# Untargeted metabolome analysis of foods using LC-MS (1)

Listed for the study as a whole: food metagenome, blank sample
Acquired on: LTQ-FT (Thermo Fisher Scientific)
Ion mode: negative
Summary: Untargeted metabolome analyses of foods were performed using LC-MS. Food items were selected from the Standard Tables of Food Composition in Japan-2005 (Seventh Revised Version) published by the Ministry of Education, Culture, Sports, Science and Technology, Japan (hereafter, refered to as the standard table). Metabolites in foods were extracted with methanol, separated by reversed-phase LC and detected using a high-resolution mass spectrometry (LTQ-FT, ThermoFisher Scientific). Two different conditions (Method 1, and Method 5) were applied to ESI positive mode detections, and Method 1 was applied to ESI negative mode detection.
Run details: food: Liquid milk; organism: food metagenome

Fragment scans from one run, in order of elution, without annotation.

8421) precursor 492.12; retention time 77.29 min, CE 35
456.2751 100 | 454.1761 39 | 455.2650 31

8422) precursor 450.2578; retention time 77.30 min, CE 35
253.2439 100 | 254.2123 26

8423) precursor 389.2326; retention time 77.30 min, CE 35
371.2721 100 | 289.2379 37 | 303.1725 26 | 353.3366 20 | 373.3972 20 | 272.9880 18 | 343.2659 13 | 157.0678 13 | 344.9636 12 | 229.2029 11 | 301.2745 10 | 372.3045 9 | 171.1151 9 | 385.3080 9 | 320.8636 8 | 329.3408 8 | 205.1765 7 | 247.1465 7 | 219.2027 7 | 305.1977 7 | 244.1608 7 | 287.2616 6 | 233.1547 5 | 265.1329 5 | 259.8502 5 | 191.0919 4

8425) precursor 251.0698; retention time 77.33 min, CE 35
223.2129 100 | 214.9478 88 | 209.2127 71 | 207.2050 69 | 222.0776 52 | 233.1781 51 | 183.0279 50 | 208.1646 42 | 195.1454 28 | 193.0798 24 | 206.0778 24 | 188.9678 22 | 234.8791 19 | 149.0197 16 | 179.1522 15 | 194.0684 13 | 191.1528 13 | 158.9789 12 | 145.9076 9 | 234.1185 9 | 165.1458 8 | 166.9185 7 | 132.9667 6 | 220.9810 6 | 204.8619 5 | 139.1702 4 | 169.1451 4

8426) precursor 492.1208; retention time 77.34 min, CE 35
456.2557 100 | 454.2232 52 | 455.2236 32 | 445.4000 4

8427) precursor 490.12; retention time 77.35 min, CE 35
454.2427 100

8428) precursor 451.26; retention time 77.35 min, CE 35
253.2191 100 | 254.1860 18

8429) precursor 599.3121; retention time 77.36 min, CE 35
581.4282 100 | 419.3672 82 | 241.0495 26 | 437.4012 22 | 479.2062 8 | 254.0951 7 | 305.9978 6 | 510.7388 6 | 515.8857 5 | 297.0900 5 | 563.3807 5 | 540.3004 5 | 582.3789 5 | 375.9659 4 | 387.0064 4

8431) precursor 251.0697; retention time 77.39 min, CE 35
223.1238 100 | 207.1593 100 | 215.0042 95 | 209.1484 61 | 233.0565 38 | 160.8331 30 | 208.1845 29 | 222.0872 27 | 180.9702 16 | 234.8519 13 | 215.8983 13 | 213.0210 12 | 195.0827 11 | 183.0207 10 | 193.0225 8 | 108.8607 8 | 164.8909 7 | 179.0627 6 | 205.1264 5 | 173.9391 4

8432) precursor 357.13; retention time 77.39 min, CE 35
277.2851 100 | 339.3698 39 | 341.2425 5 | 323.2328 5

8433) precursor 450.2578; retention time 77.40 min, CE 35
253.2260 100 | 254.2928 24

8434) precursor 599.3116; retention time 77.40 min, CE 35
581.3157 100 | 419.3590 69 | 283.3411 44 | 241.0309 20 | 437.4263 20 | 554.9343 7 | 479.4332 6 | 438.1473 4

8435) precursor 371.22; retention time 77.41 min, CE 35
353.2716 100 | 327.1183 7 | 325.1334 5 | 313.2264 5

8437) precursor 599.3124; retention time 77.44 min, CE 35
581.4112 100 | 419.3523 43 | 283.3525 37 | 241.1422 31 | 552.9598 19 | 479.5129 10 | 437.2014 8 | 570.2027 7 | 523.1911 6 | 502.9810 6 | 563.4684 4 | 579.4428 4

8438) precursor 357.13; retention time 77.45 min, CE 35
277.2206 100 | 339.2756 51 | 341.3908 6

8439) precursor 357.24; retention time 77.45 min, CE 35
277.2167 100 | 339.3473 49 | 341.3138 10 | 278.3304 6

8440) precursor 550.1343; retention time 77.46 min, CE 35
454.2329 100 | 219.9566 50 | 514.1153 35 | 201.8849 19 | 311.3340 9 | 434.1035 8 | 505.6833 7 | 531.9628 7 | 421.9460 6 | 494.2840 5 | 177.9004 4

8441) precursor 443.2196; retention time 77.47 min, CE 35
406.0001 100 | 407.1950 66 | 408.0692 52 | 425.3200 38 | 424.2715 25 | 185.0649 22 | 397.2148 21 | 353.3586 18 | 335.1787 17 | 355.3055 14 | 401.2226 14 | 398.3740 12 | 337.2441 12 | 351.4100 10 | 309.3227 8 | 399.2215 8 | 411.0686 7 | 257.2198 6 | 426.3308 6 | 160.8854 5 | 296.9469 5 | 295.2512 5 | 277.3050 5 | 388.4743 5 | 129.0768 4

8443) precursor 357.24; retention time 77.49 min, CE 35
277.1938 100 | 339.2744 63 | 341.4054 8 | 278.2950 7 | 323.2929 4

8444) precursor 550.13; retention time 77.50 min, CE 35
454.1868 100 | 219.8375 53 | 514.0001 51 | 201.8528 17 | 532.0427 15 | 503.6760 13 | 517.7004 10 | 506.3150 8 | 460.1710 6 | 269.2975 5 | 502.6551 5 | 505.1146 5

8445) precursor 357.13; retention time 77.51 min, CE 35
277.2202 100 | 339.2964 73 | 341.3929 15 | 323.3195 9 | 338.6915 8

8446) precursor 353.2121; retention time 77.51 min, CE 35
335.2238 100 | 259.2736 19 | 337.3273 19 | 336.2116 6 | 317.2204 5 | 311.2034 5 | 315.3592 5

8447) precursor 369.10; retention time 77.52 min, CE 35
323.1990 100 | 351.1025 28 | 333.3730 6

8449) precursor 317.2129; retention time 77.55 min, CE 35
299.2595 100

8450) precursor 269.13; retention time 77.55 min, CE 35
225.2688 100 | 251.1525 94 | 207.1276 49 | 240.9597 14 | 129.1724 10 | 233.1871 8 | 99.0596 7 | 189.2337 7 | 243.0457 6 | 239.0542 5 | 178.1240 5 | 231.8532 4

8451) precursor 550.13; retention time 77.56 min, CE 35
219.8587 100 | 454.2236 93 | 514.2966 64 | 507.3073 9 | 532.2411 9 | 496.1956 9 | 541.5453 7 | 535.4020 6 | 511.8945 6 | 201.8166 6 | 452.8873 5 | 166.9170 5 | 330.1475 5 | 217.9017 5 | 341.0598 4 | 293.8942 4 | 395.0437 4 | 353.3447 4

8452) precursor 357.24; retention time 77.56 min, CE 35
339.3385 100 | 277.2069 94 | 341.2424 14 | 278.2497 8 | 323.3037 5 | 271.1803 4

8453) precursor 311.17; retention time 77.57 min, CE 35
293.2534 100 | 183.0109 91 | 267.2266 30 | 184.0864 13 | 249.2441 12 | 239.1742 10 | 197.0068 9 | 197.9332 5 | 274.0955 5

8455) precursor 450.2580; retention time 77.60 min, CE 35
253.2809 100 | 414.3369 7 | 196.0135 5

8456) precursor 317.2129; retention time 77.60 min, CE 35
299.2474 100

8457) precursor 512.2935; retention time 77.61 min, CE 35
452.3353 100 | 476.3525 11 | 468.2097 5 | 434.0803 4

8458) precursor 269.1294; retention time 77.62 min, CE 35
251.2157 100 | 225.2515 54 | 207.1392 18 | 155.0504 13 | 233.0494 8 | 211.1778 7 | 197.1460 5 | 209.2282 5 | 96.9136 4 | 99.0940 4

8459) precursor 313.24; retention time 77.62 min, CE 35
295.2942 100 | 269.1489 34 | 185.0130 33 | 215.2034 28 | 277.1965 26 | 251.3133 15 | 293.2391 15 | 267.1660 11 | 211.0717 8 | 297.3669 8 | 255.3168 8 | 199.1987 6 | 197.2268 5 | 253.3199 5 | 183.1551 5 | 227.1867 4

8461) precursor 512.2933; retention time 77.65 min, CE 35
452.3029 100 | 476.1226 5 | 494.2647 4

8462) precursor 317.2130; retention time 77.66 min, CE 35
299.2183 100

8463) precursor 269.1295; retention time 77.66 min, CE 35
251.2413 100 | 225.2422 37 | 207.1771 18 | 227.1444 6 | 233.0820 6 | 211.0259 6 | 162.8025 5 | 243.0212 5

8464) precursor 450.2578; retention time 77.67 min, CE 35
253.3042 100 | 414.1136 10 | 412.1248 6

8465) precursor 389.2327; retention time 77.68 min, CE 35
371.1889 100 | 261.2589 28 | 289.2401 28 | 247.0289 27 | 275.2477 17 | 205.0759 15 | 315.3118 13 | 343.1991 12 | 329.3466 11 | 353.1999 11 | 303.3534 11 | 347.1750 9 | 373.4436 8 | 369.2160 6 | 243.0761 5 | 344.9706 5 | 346.1175 4 | 219.1853 4 | 287.2783 4 | 171.2239 4 | 233.1550 4 | 299.0450 4

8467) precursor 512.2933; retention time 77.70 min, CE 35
452.3228 100

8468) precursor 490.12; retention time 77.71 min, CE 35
454.1849 100
